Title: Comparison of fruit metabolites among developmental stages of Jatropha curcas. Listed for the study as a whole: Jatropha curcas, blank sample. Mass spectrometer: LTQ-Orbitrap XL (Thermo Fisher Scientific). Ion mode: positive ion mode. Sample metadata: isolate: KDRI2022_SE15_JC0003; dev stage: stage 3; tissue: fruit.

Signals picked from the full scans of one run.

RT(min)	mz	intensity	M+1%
37.05	767.555	1.7e5	39
37.05	1169.725	1.4e5	129
37.05	767.409	1.0e5	-
37.05	767.426	9.7e4	33
37.05	1001.677	8.3e4	53
37.05	768.555	7.6e4	-
37.05	868.588	6.7e4	58
37.05	767.354	5.8e4	69
37.05	767.371	5.5e4	73
37.05	779.479	4.8e4	-
37.05	1142.535	4.7e4	61
37.05	1163.239	4.5e4	89
37.05	1179.216	4.3e4	-
37.05	1201.748	4.0e4	73
37.05	199.291	3.8e4	-
37.08	403.730	3.1e5	-
37.08	1193.665	1.8e5	148
37.08	787.480	1.6e5	-
37.08	1375.778	1.2e5	88
37.08	767.289	3.7e4	-
37.10	411.717	1.6e5	-
37.10	410.713	5.1e4	-
37.13	694.401	3.6e5	36
37.13	677.375	1.7e5	33
37.13	353.269	1.6e5	27
37.13	515.322	1.4e5	26
37.13	396.234	9.0e4	-
37.13	659.364	5.5e4	25
37.16	699.356	6.1e4	-
37.21	1146.754	9.6e4	57
37.27	293.211	3.3e5	14
37.27	275.200	7.7e4	-
37.27	333.203	6.4e4	-
37.33	235.175	7.4e4	-
37.36	435.250	3.8e5	23
37.36	294.264	3.5e5	17
37.36	235.185	6.6e4	-
37.36	167.013	3.8e4	-
37.39	271.188	1.8e5	17
37.39	417.240	1.2e5	27
37.39	452.277	9.0e4	23
37.39	280.248	6.0e4	15
37.42	449.266	5.5e4	-
37.45	311.221	2.3e5	17
37.45	457.232	4.5e4	26
37.52	541.949	4.0e4	-
37.55	551.351	1.3e5	-
37.64	535.270	5.8e4	-
37.70	483.271	6.3e4	19
37.70	465.261	5.4e4	21
37.79	496.340	1.5e5	31
37.79	328.248	1.4e5	14
37.79	522.355	1.2e5	30
37.79	275.200	8.9e4	17
37.79	311.222	7.0e4	-
37.79	333.203	6.6e4	-
37.82	292.248	6.2e4	-
37.82	264.217	6.0e4	16
37.82	349.177	4.1e4	-
37.82	588.366	4.0e4	26
37.85	247.190	5.0e4	19
37.88	951.547	2.6e5	43
37.88	257.616	1.4e5	25
37.88	498.259	1.3e5	26
37.88	265.602	6.7e4	37
37.88	1048.050	5.9e4	94
37.91	265.104	3.7e4	-
37.97	110.020	4.2e4	-
38.00	295.227	1.5e5	14
38.00	330.264	8.7e4	22
38.00	252.217	4.0e4	-
38.03	335.219	4.5e4	16
38.10	349.237	1.5e5	24
38.10	177.055	4.0e4	-
38.13	389.230	5.2e4	23
38.13	223.097	4.9e4	-
38.19	235.175	6.8e4	-
38.19	469.354	6.0e4	-
38.19	235.188	5.4e4	-
38.19	834.909	5.0e4	-
38.19	556.607	3.8e4	-
38.34	551.853	9.0e4	-
38.34	415.448	5.3e4	-
38.38	542.249	4.6e4	38
38.44	327.008	1.1e5	9
38.44	293.211	4.5e4	-
38.44	781.518	4.1e4	50
38.44	172.170	4.0e4	-
38.44	328.248	3.8e4	-
38.44	275.200	3.8e4	-
38.47	311.221	6.0e4	22
38.47	331.002	4.3e4	-
38.53	556.941	3.9e4	-
38.56	476.277	4.4e5	26
38.56	355.284	9.3e4	22
38.56	359.172	4.3e4	32
38.59	696.416	3.5e5	34
38.59	679.390	2.7e5	37
38.59	701.372	1.2e5	38
38.59	661.379	1.2e5	35
38.59	499.326	1.0e5	32
38.59	517.337	5.3e4	28
38.59	717.346	4.0e4	45
38.65	104.107	6.8e4	-
38.65	201.008	3.7e4	-
38.78	536.334	4.0e4	-
38.81	529.277	5.7e4	32
38.84	489.284	6.5e4	-
38.87	171.149	1.8e5	14
38.90	235.175	7.3e4	-
38.90	102.034	6.5e4	-
38.94	102.128	1.8e5	-
38.94	235.188	6.2e4	-
38.94	553.595	5.4e4	-
38.97	295.227	7.1e4	21
38.97	359.076	4.7e4	19
39.00	1107.555	6.4e4	123
39.00	313.237	4.8e4	-
39.03	335.258	3.7e5	22
39.03	617.269	2.4e5	27
39.03	633.243	8.8e4	24
39.03	317.121	6.3e4	29
39.03	535.271	4.7e4	-
39.03	1189.568	4.3e4	40
39.09	490.293	9.1e4	25
39.13	432.238	4.4e5	25
39.13	446.254	2.3e5	26
39.13	473.264	7.2e4	30
39.13	790.242	6.6e4	42
39.13	526.291	4.2e4	36
39.16	453.167	2.6e5	25
39.16	437.193	2.1e5	26
39.16	867.372	7.8e4	48
39.16	649.385	6.9e4	41
39.16	1023.485	6.0e4	47
39.25	112.087	8.6e4	-
39.32	295.227	7.6e4	16
39.32	313.237	4.5e4	-
39.35	696.416	9.8e4	31
39.35	679.390	4.6e4	25
39.35	701.371	4.2e4	32
39.38	235.176	1.1e5	-
39.38	235.185	1.0e5	14
39.41	102.128	1.9e5	-
39.44	235.175	7.5e4	-
39.51	378.044	3.9e4	-
39.57	311.222	2.1e5	19
39.57	328.248	8.5e4	18
39.57	195.601	4.7e4	-
39.57	275.200	3.8e4	-
39.60	333.204	1.7e5	16
39.60	821.406	5.3e4	-
39.63	235.187	6.7e4	-
39.63	541.949	4.1e4	-
39.66	330.264	4.6e4	-
39.85	534.936	6.3e4	-
39.88	595.288	3.8e4	-
39.94	404.337	4.8e4	-
39.94	616.176	3.9e4	-
39.97	297.242	4.8e4	22
40.00	821.907	3.7e4	-
40.03	360.311	4.8e4	17
40.07	332.279	4.8e4	-
40.09	335.258	8.5e4	-
40.09	535.271	4.3e4	-
40.15	343.266	1.4e5	22
40.18	902.511	2.3e5	48
40.18	451.755	2.2e5	43
40.18	447.251	1.8e5	23
40.18	432.781	9.7e4	38
40.18	464.277	7.7e4	22
40.18	895.598	5.7e4	50
40.18	129.127	3.7e4	-
40.18	883.529	3.7e4	144
40.21	909.613	1.6e5	44
40.21	459.741	9.4e4	53
40.21	443.766	8.3e4	52
40.21	404.337	5.7e4	27
40.21	1242.189	5.1e4	157
40.24	376.306	7.3e4	19
40.27	429.240	4.7e4	-
40.29	672.416	1.0e5	32
40.29	655.390	9.7e4	30
40.29	330.337	7.1e4	-
40.29	677.372	4.5e4	51
40.29	637.379	3.7e4	37
40.36	504.308	2.8e5	27
40.36	288.253	1.5e5	17
40.39	522.355	4.7e4	-
40.50	258.623	1.2e5	32
40.50	266.610	6.7e4	33
40.53	955.579	3.6e5	42
40.53	500.275	1.6e5	24
40.53	1049.058	7.0e4	98
40.53	235.175	5.1e4	-
40.53	516.249	4.1e4	32
40.56	235.185	7.4e4	-
40.56	235.175	6.7e4	-
40.56	478.280	6.1e4	-
40.56	478.307	5.8e4	-
40.59	995.610	1.9e5	53
40.64	278.639	9.2e4	28
40.64	1126.599	9.0e4	57
40.64	511.290	8.7e4	26
40.64	518.341	5.5e4	28
40.64	546.327	5.4e4	31
40.64	286.625	5.0e4	28
40.64	518.303	4.0e4	31
40.64	529.301	3.9e4	23
40.67	1035.642	1.6e5	54
40.70	540.306	2.2e5	26
40.70	556.280	7.5e4	26
40.70	1069.075	4.8e4	96
40.73	518.346	4.0e4	-
40.76	1054.621	3.9e4	64
40.82	537.303	4.5e5	31
40.82	515.321	2.3e5	23
40.82	553.277	1.8e5	28
40.82	335.258	1.0e5	22
40.82	1051.618	6.1e4	69
40.82	285.124	6.0e4	25
40.82	1067.573	5.4e4	102
40.82	1046.663	4.8e4	56
40.82	261.221	4.4e4	-
40.82	1123.595	4.2e4	50
40.85	277.138	8.2e4	28
40.97	199.169	4.1e4	-
40.97	217.180	3.9e4	-
41.10	235.175	7.2e4	-
41.20	235.174	6.7e4	-
41.23	295.227	8.4e4	20
41.26	672.416	5.6e4	37
41.26	677.372	3.9e4	41
41.32	535.271	4.8e4	-
41.38	332.280	9.9e4	20
41.38	377.337	3.7e4	-
41.41	354.261	7.3e4	20
41.44	532.348	3.9e5	28
41.44	353.269	3.0e5	22
41.44	537.303	2.2e5	27
41.44	515.322	1.2e5	28
41.44	553.277	8.8e4	29
41.48	288.253	9.0e4	27
41.48	497.311	5.8e4	25
41.48	310.235	4.9e4	-
41.48	544.264	4.2e4	-
41.48	223.064	3.8e4	-
41.51	433.258	4.0e4	-
41.57	376.306	5.3e4	22
41.57	398.287	3.8e4	-
41.60	244.227	4.6e4	-
41.63	235.186	7.3e4	23
41.63	315.193	5.6e4	-
41.66	561.272	3.9e4	34
41.72	596.310	1.2e5	26
41.72	579.283	1.2e5	30
41.72	487.297	4.8e4	30
41.75	812.420	8.8e4	-
41.78	504.324	4.1e4	-
41.81	818.412	2.0e5	-
41.81	171.149	1.7e5	-
41.81	553.425	1.3e5	35
41.81	235.185	1.1e5	-
41.81	235.175	1.0e5	-
41.81	532.355	9.4e4	-
41.81	1141.659	3.7e4	-
41.84	341.251	8.7e4	28
41.87	381.243	5.7e4	22
41.90	433.258	4.5e4	26
42.12	492.308	1.5e5	25
42.21	534.936	6.7e4	-
42.21	546.613	6.4e4	-
42.24	494.324	6.6e4	27
42.24	235.174	6.0e4	-
42.27	293.211	1.6e5	18
42.27	235.176	9.6e4	-
42.27	235.186	8.7e4	-
42.27	275.200	8.6e4	24
42.43	458.311	9.0e4	26
42.43	463.267	5.2e4	-
42.46	423.274	9.2e4	-
42.46	449.266	5.4e4	-
42.46	314.277	4.2e4	-
42.52	467.277	2.6e5	26
42.52	502.314	5.9e4	22
42.52	1053.057	3.9e4	-
42.55	313.274	1.8e5	-
42.58	523.243	4.5e4	-
42.62	507.269	1.4e5	26
42.71	503.277	7.2e4	29
42.77	293.211	6.7e4	18
42.84	325.237	7.0e4	17
42.87	337.274	2.2e5	23
42.87	635.259	6.4e4	-
42.90	235.187	7.1e4	-
42.90	1108.563	4.5e4	80
42.93	579.293	3.7e5	27
42.93	614.330	2.5e5	29
42.93	619.285	2.4e5	27
42.93	235.175	8.3e4	-
42.96	104.107	5.8e4	-
43.00	1109.065	6.3e4	-
43.00	751.549	4.0e4	-
43.06	423.274	7.9e4	26
43.09	788.608	5.3e4	-
43.12	513.306	6.9e4	27
43.12	548.343	4.7e4	28
43.40	541.281	4.3e5	-
43.40	449.287	6.0e4	25
43.40	782.570	4.6e4	-
43.44	534.363	1.0e5	31
43.44	499.326	7.3e4	31
43.44	409.295	7.0e4	29
43.44	539.319	6.5e4	30
43.44	579.535	5.1e4	40
43.44	355.284	4.3e4	-
43.50	171.149	1.4e5	-
43.50	331.167	4.3e4	-
43.53	315.193	2.1e5	21
43.53	275.200	1.7e5	16
43.53	393.240	6.5e4	-
43.53	607.397	3.9e4	-
43.59	535.271	5.4e4	-
43.65	347.219	7.8e4	18
43.84	235.176	7.5e4	-
43.90	818.914	1.7e5	-
43.90	235.175	8.8e4	-
43.93	506.324	3.4e5	26
43.96	415.198	6.4e4	-
43.96	528.306	4.6e4	32
43.99	546.278	1.4e5	-
44.05	279.232	2.0e5	16
44.12	534.364	3.8e4	-
44.15	327.078	6.4e4	21
44.15	551.503	4.8e4	-
44.24	454.293	4.4e5	26
44.24	786.601	3.9e5	-
44.24	709.480	3.7e4	-
44.30	295.227	5.1e4	19
44.34	321.242	1.5e5	20
44.37	534.937	5.5e4	-
44.43	787.604	1.9e5	-
44.43	480.308	7.5e4	25
44.49	378.043	4.6e4	-
44.52	235.185	1.1e5	-
44.52	235.175	1.0e5	-
44.58	244.191	7.4e4	-
44.65	415.449	5.0e4	-
44.71	811.919	3.3e5	-
44.71	545.944	1.5e5	-
44.71	821.907	4.9e4	-
44.93	423.311	3.6e5	27
44.93	463.303	1.2e5	27
44.93	479.277	4.3e4	25
44.99	277.216	8.2e4	16
45.10	235.175	7.9e4	-
45.19	235.169	3.8e4	-
45.22	1039.673	3.0e5	52
45.22	1128.614	9.6e4	70
45.22	558.296	9.2e4	30
45.22	1070.082	5.8e4	100
45.22	279.647	4.6e4	30
45.25	520.323	5.3e4	30
45.28	542.322	2.7e5	29
45.31	1230.830	4.0e4	-
45.36	358.368	9.6e4	-
45.39	277.216	3.8e4	-
45.54	480.309	4.1e4	35
45.66	295.227	3.9e5	18
45.66	317.209	7.5e4	15
45.85	235.175	6.8e4	-
45.88	758.570	4.5e4	48
45.94	316.285	5.4e4	21
45.97	541.615	1.4e5	-
45.97	570.325	4.3e4	-
46.10	235.185	8.1e4	-
46.19	353.269	2.2e5	21
46.19	375.251	8.9e4	29
46.19	398.327	6.9e4	24
46.19	335.258	6.2e4	17
46.19	343.266	5.1e4	22
46.19	384.311	4.6e4	17
46.29	261.170	7.9e4	-
46.32	821.406	5.8e4	-
46.32	253.086	4.7e4	24
46.35	507.272	6.4e4	26
46.54	102.128	1.8e5	-
46.57	437.266	6.4e4	-
46.82	393.240	1.2e5	25
46.88	235.175	6.9e4	-
46.95	711.496	1.4e5	-
47.04	279.159	1.8e5	15
47.07	235.175	7.8e4	-
47.10	235.188	5.3e4	22
47.19	1027.533	9.2e4	-
47.19	541.949	3.9e4	-
47.22	455.217	2.3e5	29
47.25	1042.513	4.6e4	-
47.28	378.045	3.7e4	-
47.31	384.347	4.5e4	24
